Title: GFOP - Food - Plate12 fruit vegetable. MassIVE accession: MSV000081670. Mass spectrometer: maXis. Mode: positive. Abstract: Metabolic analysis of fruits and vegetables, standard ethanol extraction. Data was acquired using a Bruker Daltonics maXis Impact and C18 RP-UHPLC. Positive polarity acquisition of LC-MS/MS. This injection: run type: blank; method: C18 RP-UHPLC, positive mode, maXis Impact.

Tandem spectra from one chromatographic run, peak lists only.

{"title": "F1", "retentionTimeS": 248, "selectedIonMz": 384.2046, "mz": [205.1315, 183.1496, 178.1202, 156.1388, 206.1334, 72.0816, 184.1499], "intensity": [100, 29, 18, 15, 7, 4, 4]}

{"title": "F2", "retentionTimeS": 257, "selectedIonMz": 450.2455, "mz": [450.2448, 447.2352, 447.7380, 177.1122, 144.0757, 448.2327, 133.0869, 277.0995, 240.1096, 409.1682], "intensity": [100, 20, 12, 10, 8, 6, 6, 5, 4, 4]}

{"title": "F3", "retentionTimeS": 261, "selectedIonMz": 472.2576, "mz": [472.2589, 469.2489, 133.0885, 469.7481, 144.0755, 470.2549, 166.0934, 447.7376, 240.1116], "intensity": [100, 16, 9, 8, 6, 5, 5, 4, 4]}

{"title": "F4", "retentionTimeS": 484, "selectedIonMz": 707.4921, "mz": [707.4913, 644.0093], "intensity": [100, 4]}

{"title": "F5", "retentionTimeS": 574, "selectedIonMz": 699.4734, "mz": [699.4768, 575.5034, 577.5189, 599.5027, 183.0399, 573.4860, 337.2706, 574.4856], "intensity": [100, 11, 11, 7, 6, 6, 5, 5]}

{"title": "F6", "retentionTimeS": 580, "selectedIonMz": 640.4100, "mz": [640.4073, 617.9087, 617.3937], "intensity": [100, 8, 5]}

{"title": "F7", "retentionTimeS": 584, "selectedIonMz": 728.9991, "mz": [728.9980, 601.5118, 175.1389, 605.5565, 603.5247, 599.5078], "intensity": [100, 5, 5, 4, 4, 4]}

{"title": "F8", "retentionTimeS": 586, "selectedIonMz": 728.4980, "mz": [728.4946, 605.5419, 603.5316, 601.5146, 148.9969, 599.4990, 337.1075, 337.2715, 602.5045, 263.2350], "intensity": [100, 10, 8, 8, 8, 6, 5, 4, 4, 3]}

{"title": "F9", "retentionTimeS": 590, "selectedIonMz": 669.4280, "mz": [669.4285, 667.4006, 575.4952, 646.4205, 646.9168], "intensity": [100, 15, 6, 5, 5]}

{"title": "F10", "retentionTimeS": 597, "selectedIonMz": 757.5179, "mz": [757.5180, 631.5656, 184.0724, 632.5718, 755.4537, 117.0925, 575.5041, 629.5524], "intensity": [100, 12, 6, 5, 5, 3, 2, 2]}

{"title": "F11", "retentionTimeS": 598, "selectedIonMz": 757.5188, "mz": [757.5165, 631.5661, 184.0710, 632.5687, 755.4568, 331.2216, 447.2902, 633.5804], "intensity": [100, 13, 10, 5, 5, 2, 2, 2]}

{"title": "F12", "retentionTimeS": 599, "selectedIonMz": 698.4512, "mz": [698.4493, 575.5005, 599.5165, 597.4825, 576.5076, 675.4440, 337.1008, 600.5144, 577.5089, 598.4639, 601.5145], "intensity": [100, 14, 9, 8, 7, 5, 4, 4, 4, 3, 3]}

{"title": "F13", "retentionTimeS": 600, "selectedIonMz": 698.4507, "mz": [698.4493, 575.4985, 599.5011, 597.4835, 337.2756, 675.9432, 95.0877, 603.5338, 675.4504, 576.5035, 574.4896, 475.2865, 417.2461, 598.4958], "intensity": [100, 11, 10, 8, 5, 4, 4, 4, 3, 3, 3, 3, 3, 3]}

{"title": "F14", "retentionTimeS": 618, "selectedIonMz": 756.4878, "mz": [756.4913, 631.5693, 632.5721, 184.0716, 627.5295, 733.5082, 369.3361, 95.0836], "intensity": [100, 13, 8, 5, 3, 3, 2, 2]}

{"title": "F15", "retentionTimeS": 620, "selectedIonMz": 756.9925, "mz": [756.9941, 631.5664, 184.0722, 632.5712, 755.4584, 733.9855, 733.4866, 263.2354, 754.5137, 591.3745, 753.5440], "intensity": [100, 17, 9, 8, 7, 6, 3, 3, 3, 2, 2]}

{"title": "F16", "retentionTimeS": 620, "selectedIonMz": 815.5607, "mz": [815.5613, 687.6296, 337.1039, 688.6318, 673.6116, 674.6200, 631.5713, 812.6215, 184.0748, 689.6441, 675.6201, 505.3366, 338.1102, 686.6064, 796.5434, 447.2805], "intensity": [100, 19, 18, 12, 6, 6, 5, 3, 3, 3, 3, 2, 2, 2, 2, 2]}

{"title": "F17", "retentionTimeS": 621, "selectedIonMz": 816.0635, "mz": [816.0598, 687.6250, 814.5538, 688.6342, 673.6151, 337.1007, 505.3300, 117.0930, 563.3773, 812.6088, 184.0736, 631.5625, 425.3933, 674.6149, 621.4266, 632.5726, 95.0867, 675.6237, 813.6036, 689.6353, 679.4590, 686.5999], "intensity": [100, 13, 11, 9, 5, 3, 3, 3, 3, 3, 2, 2, 2, 2, 2, 2, 2, 2, 2, 2, 2, 2]}

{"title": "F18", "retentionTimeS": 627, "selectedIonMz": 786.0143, "mz": [786.0162, 657.5881, 184.0731, 659.5963, 664.6255, 658.5898, 599.5132, 660.5900, 87.0444, 575.5126], "intensity": [100, 24, 14, 10, 9, 8, 5, 4, 4, 4]}

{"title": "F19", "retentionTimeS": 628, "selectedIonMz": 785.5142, "mz": [785.5104, 657.5819, 659.6024, 184.0716, 658.5885, 660.6019, 664.6229, 763.5170, 698.4476, 762.5067, 533.3260, 505.3817, 475.2981, 417.2531], "intensity": [100, 8, 5, 5, 4, 4, 3, 3, 3, 2, 2, 2, 2, 2]}

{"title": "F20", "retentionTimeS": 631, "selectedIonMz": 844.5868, "mz": [844.5817, 659.6003, 660.5977, 389.2529, 337.1055, 796.4333, 701.6414], "intensity": [100, 13, 7, 4, 4, 3, 3]}

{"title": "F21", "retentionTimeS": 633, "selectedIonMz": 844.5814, "mz": [844.5819, 659.5963, 660.5956, 184.0701, 447.2916, 331.2106, 701.6624, 389.2573], "intensity": [100, 7, 4, 3, 2, 2, 2, 2]}

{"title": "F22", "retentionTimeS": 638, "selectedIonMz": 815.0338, "mz": [815.0337, 687.6296, 688.6324, 707.4573, 417.2432, 689.6472, 791.5273, 673.6027, 425.3957, 87.0441, 475.2936, 813.4835, 686.6098, 337.2746, 812.6133, 184.0714], "intensity": [100, 19, 6, 3, 3, 3, 3, 2, 2, 2, 2, 2, 2, 2, 2, 2]}

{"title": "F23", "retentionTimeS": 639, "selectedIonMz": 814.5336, "mz": [814.5334, 687.6287, 688.6327, 791.5242, 475.2903, 673.6142, 649.4134, 707.4387, 792.0378, 812.6052, 631.5668, 87.0440, 686.6117, 417.2422, 425.3940, 812.0396], "intensity": [100, 13, 6, 4, 3, 3, 2, 2, 2, 2, 2, 2, 2, 2, 2, 2]}

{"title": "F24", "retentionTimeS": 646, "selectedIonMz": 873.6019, "mz": [873.6008, 621.4101, 186.1208, 117.0898, 795.5404], "intensity": [100, 2, 2, 2, 2]}

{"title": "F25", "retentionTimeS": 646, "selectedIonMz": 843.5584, "mz": [843.5581, 533.3301, 649.4088, 765.5035, 659.5945, 591.3792, 657.5767, 417.2542], "intensity": [100, 3, 3, 3, 3, 2, 2, 2]}

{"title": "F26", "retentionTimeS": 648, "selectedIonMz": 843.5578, "mz": [843.5538, 417.2492, 87.0431, 591.3680, 200.1243, 475.2905, 765.4944, 649.4161, 820.5522, 841.0745, 658.5922, 821.0375], "intensity": [100, 3, 3, 3, 3, 2, 2, 2, 2, 2, 2, 2]}

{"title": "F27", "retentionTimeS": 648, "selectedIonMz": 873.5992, "mz": [873.6011, 844.0474, 87.0460, 687.6409], "intensity": [100, 3, 2, 2]}

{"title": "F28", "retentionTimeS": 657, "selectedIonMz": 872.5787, "mz": [872.5745, 591.3784, 849.5850, 649.4154, 533.3228, 475.2857, 417.2444, 87.0455, 177.1164, 687.6247, 707.4564, 190.9029, 337.1692, 200.1240, 850.0673, 870.6077], "intensity": [100, 3, 3, 3, 2, 2, 2, 2, 2, 2, 2, 2, 2, 2, 2, 1]}

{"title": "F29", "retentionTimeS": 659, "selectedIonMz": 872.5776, "mz": [872.5769, 475.2896, 533.3278, 87.0435, 591.3748, 707.4567, 649.4113, 823.5264, 870.0946, 258.1632, 417.2475, 99.0791, 765.4943, 870.6024, 476.2912], "intensity": [100, 4, 3, 3, 3, 2, 2, 2, 2, 2, 2, 2, 1, 1, 1]}

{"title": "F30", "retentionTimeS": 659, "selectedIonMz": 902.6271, "mz": [903.1246, 902.6210, 902.1037, 901.5973, 902.7289], "intensity": [100, 93, 14, 11, 3]}

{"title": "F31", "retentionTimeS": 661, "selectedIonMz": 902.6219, "mz": [902.6260, 117.0888, 737.5011, 563.3749, 621.4153, 157.1214, 622.4183], "intensity": [100, 5, 4, 3, 3, 3, 3]}

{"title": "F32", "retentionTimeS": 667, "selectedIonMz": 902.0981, "mz": [902.0979, 765.4941, 417.2454, 200.1210, 591.3732, 475.2876, 533.3188, 87.0435, 649.4223, 899.1376, 157.1211, 707.4519, 650.4150, 233.1782, 708.4589, 823.5573, 879.6120], "intensity": [100, 3, 3, 3, 3, 3, 2, 2, 2, 2, 2, 2, 2, 2, 2, 2, 2]}

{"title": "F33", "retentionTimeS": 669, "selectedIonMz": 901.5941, "mz": [901.5969, 87.0445, 591.3727, 649.4128, 899.1184, 899.6102, 533.3302, 475.2851, 707.4667, 200.1265, 534.3443, 882.5792, 359.2107, 476.2913, 650.4156, 708.4593, 592.3802, 99.0796, 879.0897], "intensity": [100, 3, 3, 3, 2, 2, 2, 2, 2, 1, 1, 1, 1, 1, 1, 1, 1, 1, 1]}

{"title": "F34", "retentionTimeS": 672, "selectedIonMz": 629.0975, "mz": [629.0944, 628.7587, 629.4291, 628.4207, 629.5594, 628.1275, 628.0480], "intensity": [100, 79, 51, 7, 6, 4, 4]}

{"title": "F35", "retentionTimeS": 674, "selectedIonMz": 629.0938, "mz": [629.0952, 621.4152, 467.3040, 625.3840], "intensity": [100, 5, 5, 4]}

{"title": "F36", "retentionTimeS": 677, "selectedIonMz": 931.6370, "mz": [931.6324, 765.4905, 591.3683, 157.1237, 475.2862, 200.1225, 929.6581], "intensity": [100, 4, 4, 3, 3, 3, 3]}

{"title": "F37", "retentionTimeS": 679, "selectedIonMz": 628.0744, "mz": [628.0759, 625.3057, 625.0388, 591.3682, 124.0871], "intensity": [100, 9, 9, 8, 7]}

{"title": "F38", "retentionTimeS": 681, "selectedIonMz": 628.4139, "mz": [628.4110, 612.7398, 625.3926, 625.0254, 626.5038, 626.3068, 625.5037], "intensity": [100, 16, 15, 13, 11, 10, 9]}

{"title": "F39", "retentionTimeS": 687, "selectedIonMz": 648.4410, "mz": [648.4393, 337.1061], "intensity": [100, 26]}

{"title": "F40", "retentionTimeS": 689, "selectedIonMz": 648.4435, "mz": [648.4397, 337.1052, 447.2936, 438.2863, 174.0730], "intensity": [100, 10, 3, 2, 2]}

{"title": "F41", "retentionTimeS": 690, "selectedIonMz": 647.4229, "mz": [647.4257, 337.1044, 438.2899, 632.1005, 632.7513, 157.1029, 533.3294], "intensity": [100, 25, 6, 6, 5, 4, 4]}

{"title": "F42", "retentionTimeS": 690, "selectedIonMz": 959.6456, "mz": [959.6392, 957.6722, 957.1714, 533.3345, 563.3735, 417.2363, 475.2902, 200.1204, 707.4552], "intensity": [100, 4, 4, 3, 2, 2, 2, 2, 2]}

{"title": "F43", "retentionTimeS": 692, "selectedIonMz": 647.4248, "mz": [647.4243, 337.1060, 632.7576, 632.4185, 632.0901, 438.7875, 438.2890, 175.1304], "intensity": [100, 15, 5, 5, 4, 4, 4, 3]}

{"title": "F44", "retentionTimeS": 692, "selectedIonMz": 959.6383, "mz": [959.6384, 649.4243, 707.4630, 591.3720, 957.1611, 650.4095, 765.5014, 957.6455], "intensity": [100, 3, 2, 2, 2, 2, 2, 2]}

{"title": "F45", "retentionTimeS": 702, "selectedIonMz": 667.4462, "mz": [667.4427, 651.4267, 651.7743, 475.2798], "intensity": [100, 6, 4, 3]}

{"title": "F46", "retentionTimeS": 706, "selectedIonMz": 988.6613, "mz": [988.6573, 707.4454, 117.0920], "intensity": [100, 4, 3]}

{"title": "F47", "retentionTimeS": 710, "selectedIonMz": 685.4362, "mz": [685.4370], "intensity": [100]}

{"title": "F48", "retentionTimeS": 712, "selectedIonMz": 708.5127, "mz": [607.3929, 663.4564, 551.3300, 495.2671, 608.3921, 664.4578, 552.3268, 496.2736, 665.4575, 705.8090, 609.4023, 705.4592, 706.1331, 687.4791, 553.3328, 439.2091, 706.4832], "intensity": [100, 83, 83, 65, 45, 33, 30, 20, 12, 11, 9, 9, 8, 7, 7, 6, 5]}

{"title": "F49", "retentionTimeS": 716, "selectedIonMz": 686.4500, "mz": [686.4492, 670.7812, 671.4450, 671.1138, 683.4257, 539.8448, 438.2868], "intensity": [100, 6, 5, 5, 3, 3, 2]}

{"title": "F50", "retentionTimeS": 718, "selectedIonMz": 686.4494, "mz": [686.4507, 559.5103, 670.7872, 671.4493, 671.1340, 671.7799, 560.5170, 356.2168, 683.4479, 394.2481], "intensity": [100, 7, 5, 4, 4, 3, 2, 2, 2, 2]}

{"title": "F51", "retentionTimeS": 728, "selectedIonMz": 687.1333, "mz": [687.1349, 685.4385, 671.4427, 313.1960], "intensity": [100, 24, 3, 2]}
